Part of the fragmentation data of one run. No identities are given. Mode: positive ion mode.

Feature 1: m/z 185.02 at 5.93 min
102.0040 4
110.9244 2
112.9231 2
122.9429 2
125.0351 6
129.1700 2
139.0452 5
139.8615 3
140.9133 42
141.8976 3
143.1070 3
143.8605 100
148.9858 10
153.0190 7
157.1308 9
161.9429 5
166.9868 68
168.1137 11

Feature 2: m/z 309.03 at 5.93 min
105.0334 18
217.1281 8
221.7508 14
228.2216 16
229.1099 10
242.0038 7
244.3093 25
252.1331 12
255.1293 7
263.1616 100
265.1441 48
266.9272 9
268.0628 82
280.2041 12
289.0935 18
289.8437 10
290.9451 81
299.7160 31

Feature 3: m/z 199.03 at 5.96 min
66.9494 19
68.9346 51
72.0013 20
80.9240 39
82.9580 94
85.8846 21
92.9358 43
94.9414 50
96.9520 100
99.9753 33
107.0042 69
110.9523 46
114.0034 36
120.9966 56
125.1195 23
128.0170 27
157.9605 70
181.1065 31

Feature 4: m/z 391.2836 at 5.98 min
148.9629 100
149.9645 53
166.9514 29
168.1105 8
229.1839 3
245.0064 4
261.2581 3
261.8320 8
278.9509 13
280.0921 24
284.2298 1
310.7589 1
335.2981 2
348.0453 2
350.6658 1
374.1884 1
383.9033 3

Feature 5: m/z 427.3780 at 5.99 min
128.9765 28
146.8457 10
149.0054 6
251.0127 4
269.0829 100
287.1677 43
321.1012 3
347.7384 3
356.2239 3
370.1318 1
380.9178 2
384.9419 1
390.8263 2
392.7412 7
408.8864 21
417.7012 2

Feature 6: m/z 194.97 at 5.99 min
57.9455 1
88.9569 7
107.0575 1
122.9284 2
132.9811 9
135.0056 18
136.0984 2
138.0311 9
148.9887 1
151.0999 4
152.9316 6
153.8644 100
165.8970 2
167.0390 2
173.7875 3
176.0407 2
177.0368 13
178.1006 2

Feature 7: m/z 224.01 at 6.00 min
88.0609 6
90.0131 7
92.9821 7
121.0033 12
125.0625 4
149.0884 4
165.0042 76
166.0740 5
177.0495 78
177.9001 62
181.0919 8
182.9495 100
195.1462 6
196.1075 8
196.9428 4
201.0792 16
206.1497 38
207.1000 17

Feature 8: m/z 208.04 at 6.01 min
73.9363 14
81.8954 15
97.0104 7
108.1260 9
134.8907 9
135.9453 11
138.9317 10
147.8522 15
149.1681 71
161.8629 11
163.9192 6
165.1091 18
166.0170 35
170.1361 11
179.1239 9
184.8982 55
190.0214 100
190.8404 26

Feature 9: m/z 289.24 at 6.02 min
144.8963 31
156.1287 6
170.0353 4
172.0778 29
174.9531 6
192.2296 19
195.0851 16
200.1122 21
220.8663 13
231.0339 5
245.1435 15
247.7262 75
253.2136 25
254.0469 6
265.8578 5
269.0601 24
271.0262 100
271.7998 5

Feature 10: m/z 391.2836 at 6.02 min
149.0091 100
150.1314 68
150.9628 64
168.0739 33
168.8802 41
261.1645 63
262.0633 11
264.9865 20
280.0118 47
281.0116 91
300.8734 19
303.9209 9
309.2101 14
313.1418 11
333.1187 12
346.8397 25
356.8953 27
374.9534 11

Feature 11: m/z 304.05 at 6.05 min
185.2295 12
186.1562 6
190.9143 10
196.0804 9
204.1972 14
221.0842 5
229.0318 19
245.1153 28
262.7755 100
274.1731 10
281.7976 12
283.2427 16
283.9954 15
285.0505 15
286.0884 79
286.8521 59
287.9712 12
295.0961 28

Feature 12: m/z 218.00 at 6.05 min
87.8898 5
97.1219 5
136.1180 6
138.1493 8
147.0027 5
154.9157 27
156.1506 6
160.9997 7
162.0804 6
171.8597 5
173.0503 7
176.0409 5
176.9788 100
190.0073 4
195.0301 9
199.0731 10
199.9116 45
201.1407 34

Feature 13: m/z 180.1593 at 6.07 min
88.0082 7
89.8770 7
106.9657 8
109.1294 7
110.1341 5
111.1101 6
120.0778 100
122.1276 11
125.8606 8
134.0443 37
134.9689 35
137.1093 9
138.1228 33
139.1481 10
152.0825 18
161.9064 71
162.9750 46
165.1089 12

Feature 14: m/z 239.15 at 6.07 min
88.9022 34
106.9785 1
132.9798 100
151.0582 7
163.0139 1
177.0396 21
195.1870 9
196.9468 2
197.8727 3
211.0352 2
215.8226 1
221.0427 9
222.0725 2

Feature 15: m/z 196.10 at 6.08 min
79.0088 6
84.0099 14
89.0175 12
89.9864 7
112.0611 8
137.0836 9
149.1796 8
149.8680 77
150.9671 19
152.1105 8
152.9816 15
153.9319 15
160.9475 100
168.0368 22
175.1975 15
178.0518 67
179.0132 68
187.0728 8

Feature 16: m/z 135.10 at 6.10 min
72.8800 48
88.8810 100
106.8988 2
116.9798 59

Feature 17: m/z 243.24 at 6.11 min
96.9828 1
100.0389 2
105.0559 3
119.0378 2
135.1806 1
177.1134 1
197.0496 14
198.2177 100
200.9652 2
207.0225 2
211.1763 2
215.0338 4
216.1879 3
220.0392 1
225.2012 20
226.0345 6

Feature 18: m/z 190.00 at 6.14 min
56.9843 6
83.0940 9
100.9078 5
129.0845 10
137.0274 15
142.8449 7
143.9404 6
144.8205 22
147.0641 11
148.0593 8
148.9610 100
155.0717 14
158.0860 6
166.9025 14
169.1413 15
172.0777 36
173.0442 35
181.0662 15

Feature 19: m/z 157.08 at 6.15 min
55.0539 4
72.8871 3
88.9752 3
93.0075 5
94.9642 5
97.0468 13
111.0123 14
112.1409 3
113.1276 4
114.0325 8
115.8596 96
121.0975 4
124.0741 3
124.9428 5
129.1370 3
138.0758 3
138.9690 100
140.0381 14

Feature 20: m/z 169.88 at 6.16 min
98.0837 17
109.0307 14
109.9862 7
111.0182 100
112.0068 14
113.9435 9
122.9700 11
124.1185 13
125.0597 9
126.1005 17
127.1584 14
128.1008 14
128.8729 8
141.9725 26
142.8999 8
151.1348 24
151.9061 79
153.0823 29

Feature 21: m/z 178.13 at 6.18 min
109.0772 8
115.9847 100
122.0007 5
123.1491 13
132.0622 37
135.1499 14
135.9690 7
137.0149 72
138.0915 14
148.9447 29
149.9223 20
150.9873 25
158.0994 30
159.9240 21
161.1576 35
163.9755 5
169.0325 13
176.2069 11

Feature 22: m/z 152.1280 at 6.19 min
71.0049 3
91.0357 8
93.0320 21
95.0458 6
107.1201 5
107.8654 3
108.9764 21
111.0299 17
111.9536 30
113.0131 6
124.1596 6
124.9528 81
125.9108 11
131.8374 6
134.8544 100
136.1075 35
140.8953 3
143.9852 13

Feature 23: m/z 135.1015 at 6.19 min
73.0335 20
74.0018 24
88.9947 61
89.8810 100
93.9543 7
95.9974 7
106.9656 2
108.0794 27
114.9356 6
116.0517 2
117.8720 90
118.8734 2
128.9653 2

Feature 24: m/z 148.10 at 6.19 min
86.0833 3
100.0833 3
102.0385 18
103.0845 11
106.1258 18
107.0439 7
114.9648 5
120.1114 30
126.9450 11
129.8503 100

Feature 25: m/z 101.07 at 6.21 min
56.9164 3
59.0360 44
59.8930 100
72.9245 11
83.0309 49
84.0001 13

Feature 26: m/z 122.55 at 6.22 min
79.0833 5
80.9446 62
81.8837 8
88.0474 60
94.1068 12
95.0221 78
103.9262 90
105.0910 100

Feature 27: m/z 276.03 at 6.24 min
94.0091 6
109.0795 6
163.0885 7
191.0954 16
196.1616 10
200.1384 14
217.0997 18
231.8183 9
234.8934 100
239.2577 7
240.2106 13
241.0864 16
252.9211 9
257.1920 31
258.1537 19
259.1015 45
265.9858 6
270.1393 7

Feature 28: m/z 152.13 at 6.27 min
83.9564 1
88.9807 3
89.9986 1
106.9862 3
107.9007 12
109.0082 3
110.0811 2
110.9091 11
116.0826 2
121.9454 1
124.0469 5
130.8907 7
134.0396 4
135.0106 100

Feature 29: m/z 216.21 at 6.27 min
79.9777 9
132.0050 5
138.0750 4
152.9907 28
162.0917 9
170.0295 29
171.0353 63
172.2032 9
174.0639 15
174.9048 84
175.9311 7
179.9521 7
181.0924 5
187.9738 18
189.0371 4
198.0511 71
198.9777 100
201.2465 23

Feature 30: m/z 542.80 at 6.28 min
199.1692 30
218.0941 48
226.9319 38
341.0847 15
399.3799 18
413.3748 21
425.3861 48
469.2281 20
469.9148 20
478.3462 29
486.5007 48
501.2010 100
502.1974 32
524.3369 24
525.0524 14
525.5846 15
533.6157 62
534.6542 37

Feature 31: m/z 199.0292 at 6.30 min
68.8819 40
78.9643 26
80.9399 55
82.9764 85
83.8854 19
85.8850 19
92.9464 38
94.9632 49
96.9620 94
97.9861 18
99.9426 34
107.0055 63
110.9668 32
114.0361 21
121.0402 43
128.0686 34
157.9706 100
181.0021 46

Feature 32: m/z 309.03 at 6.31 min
173.1015 21
186.9539 6
194.0392 14
201.2179 41
246.1665 7
251.2501 5
262.8237 100
267.9173 62
270.9950 15
273.1227 17
288.2441 18
291.1256 26
291.9442 15
292.9528 6
297.1594 9
297.7309 17
299.3181 11
299.8356 23

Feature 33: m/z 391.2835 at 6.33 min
148.9270 100
149.9491 44
166.1412 2
166.9106 23
168.0853 11
198.9225 1
261.2890 2
261.8403 7
278.8410 11
280.1639 26
308.1119 1
335.9502 1
346.1367 2
350.8554 3
354.0257 2
373.8445 4

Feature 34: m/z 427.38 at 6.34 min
129.0096 34
138.9530 2
140.8580 6
245.1592 3
251.1361 4
262.0940 3
268.9645 100
287.0938 53
301.1031 11
312.1511 5
313.2477 5
315.2902 2
337.1001 4
366.1353 6
381.9882 8
385.7230 5
408.7993 9
409.3343 14

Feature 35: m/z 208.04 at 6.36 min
107.1219 6
110.9283 5
124.0413 3
134.0900 4
135.1784 5
135.9427 2
148.8929 65
162.0358 7
163.0299 3
163.9651 22
165.1409 13
167.0719 100
172.7911 3
180.1980 8
181.0940 9
184.8029 42
190.1192 17
191.1792 34

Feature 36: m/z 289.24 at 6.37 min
124.8294 11
144.8539 24
156.0363 7
156.9446 7
174.9824 7
187.1999 8
214.1342 12
221.1507 27
231.0908 6
244.0093 26
247.1933 7
247.8398 76
253.3155 14
254.2450 25
262.0575 8
265.8719 21
271.0705 100
272.2966 21

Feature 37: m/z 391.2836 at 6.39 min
148.8829 83
149.9608 38
151.0043 73
166.9184 29
169.0353 21
260.1497 10
261.0295 9
262.8493 22
281.1434 45
289.8465 12
322.0926 11
324.9494 9
343.9118 18
351.9034 27
356.6813 11
361.0942 52
375.1113 100
384.1146 10

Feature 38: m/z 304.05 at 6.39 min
139.9091 11
143.0987 11
166.1360 47
167.0585 9
203.2270 8
208.0850 26
217.0511 11
227.2355 9
240.9951 20
244.1550 14
245.1788 14
262.7989 100
267.8288 18
280.8423 20
285.2066 14
285.9481 53
287.1397 45
295.0315 11

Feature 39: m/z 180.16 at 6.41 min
87.9249 10
89.0198 9
97.9510 3
111.9417 3
120.9601 2
134.0287 4
135.1254 10
136.1222 6
137.0127 5
138.1402 7
138.8949 8
162.0549 100
162.9948 36
165.0441 3
168.0988 28

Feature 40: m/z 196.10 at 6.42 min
80.9455 7
83.9776 10
88.9700 11
98.0016 7
112.0121 9
132.9885 22
134.1263 7
137.1598 9
138.1202 9
149.8825 65
150.8776 9
153.1829 10
153.9605 19
154.8619 56
160.9735 100
167.9331 36
178.0204 52
179.0138 38

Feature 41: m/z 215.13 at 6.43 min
81.0779 3
95.0891 5
119.1152 3
133.1373 4
141.8468 4
145.1330 8
157.9554 7
159.1778 6
168.9729 7
173.1048 9
173.8908 44
179.1203 4
182.9484 6
187.0624 5
191.2378 4
194.0468 8
197.0098 100
202.9553 7

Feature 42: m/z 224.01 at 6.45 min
120.9223 7
156.0152 9
163.9533 4
164.9445 54
167.0670 5
177.0426 54
177.9627 38
178.8494 10
181.1503 5
181.9807 5
182.9280 100
193.0439 5
196.2530 2
200.8343 5
205.1947 10
206.0058 17
207.1062 8
215.0537 15

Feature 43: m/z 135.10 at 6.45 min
62.9264 1
72.8988 44
88.8864 100
106.9945 5
116.9758 52

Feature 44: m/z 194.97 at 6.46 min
89.0285 8
107.0279 1
111.1300 1
132.9623 9
134.9980 14
138.0931 4
148.1210 2
150.1011 1
151.0317 3
152.9892 6
153.9021 100
165.9903 2
166.7910 1
171.8946 2
176.0836 2
177.0343 22
178.1904 1
179.1699 1

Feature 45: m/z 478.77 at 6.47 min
199.2001 25
200.1282 9
227.1982 62
228.2608 11
229.9436 9
382.0001 8
384.7543 14
389.7266 9
391.0907 15
425.3438 86
434.1574 100
434.7708 39
442.3938 14
448.4126 10
459.9021 8
469.0423 14
469.7069 18
470.3048 9

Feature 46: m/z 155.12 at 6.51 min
66.9434 2
72.9605 60
82.8865 3
92.9319 8
95.0398 9
97.0213 8
97.9934 2
98.9966 8
100.9646 2
109.0097 76
110.9827 6
111.9588 12
112.9112 7
127.0393 21
131.9645 1
133.9359 32
136.9739 100
137.9878 5

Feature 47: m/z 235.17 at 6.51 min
100.9111 6
122.9550 6
153.1554 4
163.1441 5
173.1481 4
177.0224 5
179.0599 100
185.1161 6
189.0681 15
191.9781 5
192.9027 37
193.9669 62
206.8833 12
210.8806 6
211.9150 7
217.0851 26
218.0457 9
219.1048 6

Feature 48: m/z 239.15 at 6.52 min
88.8845 26
104.9510 5
118.9769 5
123.0378 4
133.0013 100
150.9218 4
157.0913 4
160.9767 6
163.0408 32
177.1376 22
178.8112 6
194.9792 49
197.0187 18
197.9240 40
203.0154 27
215.8965 16
221.0421 86
221.9702 7

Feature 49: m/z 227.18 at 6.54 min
95.9648 11
114.0026 4
185.0678 1
191.1810 2
209.0751 100
210.0535 2

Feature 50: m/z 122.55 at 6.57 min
54.0022 12
80.9491 22
81.8890 36
87.9405 10
94.1016 12
95.0575 82
104.0036 57
104.9102 100
106.0301 10

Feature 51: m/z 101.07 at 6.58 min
71.0000 1
72.0624 7
72.9956 43
73.9811 29
82.8800 100
83.9249 38

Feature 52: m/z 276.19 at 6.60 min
84.9471 2
108.8654 4
138.0815 4
212.9618 6
215.1420 6
229.1812 12
231.1793 11
233.9184 5
234.7512 100
241.2067 5
248.1255 4
252.2741 12
253.0455 20
257.9748 28
259.2195 18
266.1607 17
267.0865 8
269.9001 4

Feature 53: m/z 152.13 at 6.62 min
84.9178 1
90.0324 5
107.8971 20
109.0595 5
110.1259 6
110.9755 14
123.9798 8
125.1428 5
130.9006 5
133.9184 22
135.0138 100

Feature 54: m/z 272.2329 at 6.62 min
150.0115 2
155.1156 5
159.1149 1
160.8285 2
185.1007 3
198.7908 6
204.9951 3
215.0571 7
217.0119 3
227.2229 17
228.2148 100
229.2574 2
230.0711 2
230.8240 2
241.0488 5
250.0313 1
255.1034 21
258.1855 2

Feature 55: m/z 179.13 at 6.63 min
58.9099 15
71.0479 4
101.0248 10
102.9991 65
109.0995 5
116.0378 9
116.9152 39
121.0970 25
133.1562 20
136.1281 4
137.0317 34
138.0073 21
143.1075 8
151.0162 23
152.0616 14
160.9289 100
162.0757 13
164.0876 9

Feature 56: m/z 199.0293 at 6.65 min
68.9029 52
72.0015 21
81.0125 52
82.9474 83
92.9302 49
94.9133 45
96.9235 100
99.9243 34
107.0110 54
111.0318 34
114.0556 23
120.9990 47
127.9827 27
157.8935 76
163.0500 22
180.1105 20
181.0814 48
189.7857 23

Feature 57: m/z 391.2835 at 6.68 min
122.1042 2
148.9498 100
149.9680 45
167.0181 21
167.9486 11
250.7475 2
260.3280 2
261.1800 8
261.8882 12
278.8744 12
280.0412 29
285.3088 3
350.9479 4
356.9087 3
363.1035 2
374.1810 5
374.9576 1
383.7284 2

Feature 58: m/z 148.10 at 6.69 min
77.0239 8
81.9413 6
85.9979 28
88.0000 2
91.8775 8
102.0093 24
103.0336 6
103.9919 17
105.1083 33
107.0418 6
112.0355 21
120.1268 73
121.0692 44
130.0349 100
130.9776 61

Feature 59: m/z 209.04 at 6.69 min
96.0215 13
103.0719 9
123.0944 16
124.0648 4
140.9794 4
147.0608 9
149.0606 7
151.0848 6
152.0290 6
153.0477 8
163.0920 28
166.9731 18
167.8908 48
173.1167 13
178.9808 16
190.0710 4
191.0372 100
193.2115 15

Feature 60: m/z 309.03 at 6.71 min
158.9453 3
168.9900 3
178.8730 4
215.1121 3
238.2002 23
249.2386 3
253.1193 3
262.9756 100
267.8627 20
272.1465 5
273.2784 17
274.2910 8
277.1443 3
290.0665 9
290.8803 29
292.1678 6
293.0872 6
302.2246 6

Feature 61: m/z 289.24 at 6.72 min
107.0896 6
144.9505 39
156.8641 7
158.9205 5
164.9484 9
168.0664 16
204.0983 8
220.7950 6
228.9973 6
242.9387 52
245.0296 9
247.7787 87
253.0419 6
265.7511 10
266.7815 10
269.2437 12
270.9565 100
272.3138 8

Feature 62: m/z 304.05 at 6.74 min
91.0619 5
166.2001 11
183.1762 8
194.8066 9
222.1770 6
231.9529 10
251.1027 17
257.9730 7
259.2660 6
261.2826 10
262.7632 100
267.8850 12
268.7816 19
275.1729 11
280.7968 21
285.2487 24
285.8896 42
286.8492 17

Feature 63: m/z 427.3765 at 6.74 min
129.0075 24
138.8880 3
147.0172 5
268.9479 100
286.9852 57
290.9543 3
336.9583 10
345.1531 6
348.3127 9
354.8974 6
363.9312 9
368.7824 3
385.6703 7
391.2549 5
397.3969 3
405.8706 3
409.0087 10
420.0322 4

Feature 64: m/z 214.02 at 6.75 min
87.9402 23
94.9252 4
113.9514 5
119.1196 4
140.9745 5
156.1886 10
157.9031 59
163.9966 4
167.8670 16
171.0478 24
172.9194 100
177.1123 17
185.2017 4
186.2303 10
193.0479 12
195.0625 28
195.9821 39
197.1989 7

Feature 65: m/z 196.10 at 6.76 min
89.0246 5
94.9192 9
118.8994 5
122.9106 4
133.1367 7
136.1199 9
138.0820 10
151.1050 5
151.8589 6
152.9325 5
153.9112 25
154.9216 100
161.1237 71
177.1107 5
178.0216 32
178.9162 35
181.1062 5
187.0748 4

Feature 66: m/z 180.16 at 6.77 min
87.9435 14
103.0618 12
117.0754 6
120.0649 10
123.1257 9
127.8286 4
132.1417 5
134.1321 26
137.0635 12
139.1650 8
141.9897 11
152.0514 13
153.1201 5
159.0987 14
159.8078 9
162.0657 100
163.1313 52
165.1162 32

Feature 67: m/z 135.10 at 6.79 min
72.9057 56
88.8910 100
91.0871 2
106.9179 12
117.0968 59

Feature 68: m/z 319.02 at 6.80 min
151.9279 7
161.0596 18
166.1591 11
190.9123 9
206.9298 8
210.9956 9
214.0600 15
226.1183 9
227.2269 9
234.9077 17
257.0941 25
259.1736 9
273.1479 22
277.8953 93
291.2348 6
298.8318 11
301.0161 100
302.1263 51

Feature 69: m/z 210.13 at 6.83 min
80.9686 1
112.1167 1
123.1064 2
151.0268 3
154.1354 5
164.9756 2
167.0505 2
168.8367 44
173.8011 10
179.1195 2
183.1208 7
186.8794 8
192.0759 13
192.9748 100
194.1803 6
198.1238 1

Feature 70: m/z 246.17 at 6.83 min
84.9250 75
114.9846 4
144.0809 2
155.0961 3
156.9852 2
169.0728 2
172.8866 4
187.1503 71
188.1590 4
201.2223 6
204.9485 14
209.9114 7
210.9808 11
224.9780 2
228.1726 16
228.9974 100
233.0101 4
237.0145 4

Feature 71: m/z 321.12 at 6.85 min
147.9938 9
148.8861 29
209.0535 14
224.0793 20
235.0482 22
237.0707 9
245.1076 23
253.2468 8
260.2883 14
260.8686 100
266.9318 9
274.8267 26
278.9679 16
279.7626 43
284.9965 59
292.1009 12
293.8300 12
303.1428 26

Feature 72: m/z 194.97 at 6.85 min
88.9323 6
111.0538 1
133.0576 8
134.9263 14
136.1419 2
137.9543 10
138.8742 2
144.0259 1
147.9923 1
149.0558 3
150.9188 3
152.1444 1
153.0165 3
153.8786 100
159.1135 2
166.0992 7
177.0017 16
178.1907 2

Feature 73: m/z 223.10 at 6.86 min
109.0979 1
145.9925 1
150.9513 2
161.0056 1
163.0051 3
164.9925 2
176.9441 100
178.1300 4
181.0040 3
181.9601 12
199.8062 1
202.1845 1
205.0140 12
207.0065 4
214.0673 4

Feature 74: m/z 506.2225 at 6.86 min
188.0028 13
241.1340 5
259.1810 7
279.0661 28
283.1756 6
286.1824 8
286.7310 12
287.2354 26
308.2804 4
324.3115 4
401.2882 8
405.1666 6
436.2274 12
442.3148 6
472.4039 6
488.3669 7
489.2983 100
498.7510 7

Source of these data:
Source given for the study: sea water
Instrument: TSQ Vantage (Thermo Scientific)
Method: reverse phase LC, TSQ Vantage SRM, ESI
Setting: coastal bay, surface water
Material: surface seawater
Data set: MetaboLights MTBLS293 - GNPS Metabolites from surface seawater collected in Narragansett Bay
